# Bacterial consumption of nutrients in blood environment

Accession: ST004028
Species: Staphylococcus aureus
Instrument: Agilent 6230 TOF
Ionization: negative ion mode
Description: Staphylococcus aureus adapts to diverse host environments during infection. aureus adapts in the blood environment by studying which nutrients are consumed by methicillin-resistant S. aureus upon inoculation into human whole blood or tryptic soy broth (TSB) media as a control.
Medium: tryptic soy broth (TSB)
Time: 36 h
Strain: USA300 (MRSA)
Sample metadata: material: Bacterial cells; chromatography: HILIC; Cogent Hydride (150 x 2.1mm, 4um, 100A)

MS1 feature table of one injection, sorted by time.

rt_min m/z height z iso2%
1.08 177.020 9.5e3 - -
1.08 1038.005 6.5e3 - -
1.09 314.114 4.7e4 - -
1.09 298.120 4.6e4 - -
1.09 607.131 3.3e4 - -
1.09 577.119 3.2e4 - -
1.09 93.033 2.8e4 - -
1.11 188.034 5.0e4 - -
1.11 151.038 4.5e4 - -
1.11 335.136 3.7e4 - -
1.11 421.156 1.1e4 - -
1.11 393.138 1.0e4 - -
1.13 230.099 5.0e4 - -
1.13 189.073 4.2e4 - -
1.13 288.105 4.1e4 - -
1.13 157.046 3.9e4 - -
1.13 234.110 3.0e4 - -
1.13 186.076 2.3e4 - -
1.13 328.065 2.3e4 - -
1.14 219.024 4.0e4 - -
1.14 157.012 4.0e4 - -
1.14 464.163 2.5e4 - -
1.14 365.204 1.7e4 - -
1.14 140.931 1.4e4 - -
1.14 309.106 1.1e4 - -
1.14 352.140 1.1e4 - -
1.14 436.166 1.0e4 - -
1.14 423.146 1.0e4 - -
1.14 1056.942 8.5e3 - -
1.16 387.141 4.9e4 - -
1.16 456.179 4.4e4 - -
1.16 210.994 3.4e4 - -
1.16 213.008 2.4e4 - -
1.16 311.079 2.0e4 - -
1.16 575.207 1.9e4 - -
1.16 293.090 1.8e4 - -
1.16 161.007 1.6e4 - -
1.16 441.122 1.5e4 - -
1.16 401.144 1.5e4 - -
1.16 532.203 1.4e4 - -
1.16 404.141 1.3e4 - -
1.16 552.194 1.3e4 - -
1.16 186.033 1.3e4 - -
1.16 613.187 1.0e4 - -
1.16 327.080 1.0e4 - -
1.16 583.186 9.4e3 - -
1.16 445.152 8.4e3 - -
1.16 579.192 8.4e3 - -
1.16 526.167 8.1e3 - -
1.18 180.981 4.9e4 - -
1.18 617.230 3.7e4 - -
1.18 105.015 3.4e4 - -
1.18 1024.006 3.3e4 - -
1.18 491.155 3.1e4 - -
1.18 241.000 3.0e4 - -
1.18 182.998 2.9e4 - -
1.18 452.102 2.9e4 - -
1.18 232.031 2.8e4 - -
1.18 206.079 2.5e4 - -
1.18 333.121 2.2e4 - -
1.18 197.013 1.9e4 - -
1.18 431.144 1.5e4 - -
1.18 101.024 1.5e4 - -
1.18 338.090 1.5e4 - -
1.18 336.122 1.3e4 - -
1.18 142.991 1.3e4 - -
1.18 430.152 1.1e4 - -
1.18 463.134 1.1e4 - -
1.18 553.189 1.1e4 - -
1.18 386.132 1.0e4 - -
1.19 158.080 3.7e4 - -
1.19 251.040 2.6e4 - -
1.21 327.999 2.2e4 - -
1.21 619.037 1.8e4 - -
1.21 547.175 1.7e4 - -
1.21 57.035 1.4e4 - -
1.21 361.117 1.4e4 - -
1.23 722.289 4.2e4 - -
1.23 345.963 1.9e4 - -
1.23 624.146 1.5e4 - -
1.23 130.998 1.4e4 - -
1.24 608.158 5.2e4 1 -
1.24 855.256 2.5e4 - -
1.24 530.260 1.5e4 - -
1.26 672.237 4.9e4 1 -
1.26 207.004 4.5e4 - -
1.26 173.090 1.9e4 - -
1.26 708.271 1.5e4 - -
1.26 1010.026 1.3e4 - -
1.26 582.173 8.9e3 - -
1.28 148.029 2.6e4 - -
1.28 138.860 2.3e4 - -
1.28 178.036 2.1e4 - -
1.28 142.050 2.0e4 - -
1.28 149.996 1.8e4 - -
1.28 352.104 1.7e4 - -
1.28 1107.047 1.3e4 - -
1.28 860.314 1.2e4 1 -
1.28 678.277 9.1e3 - -
1.28 769.336 8.9e3 - -
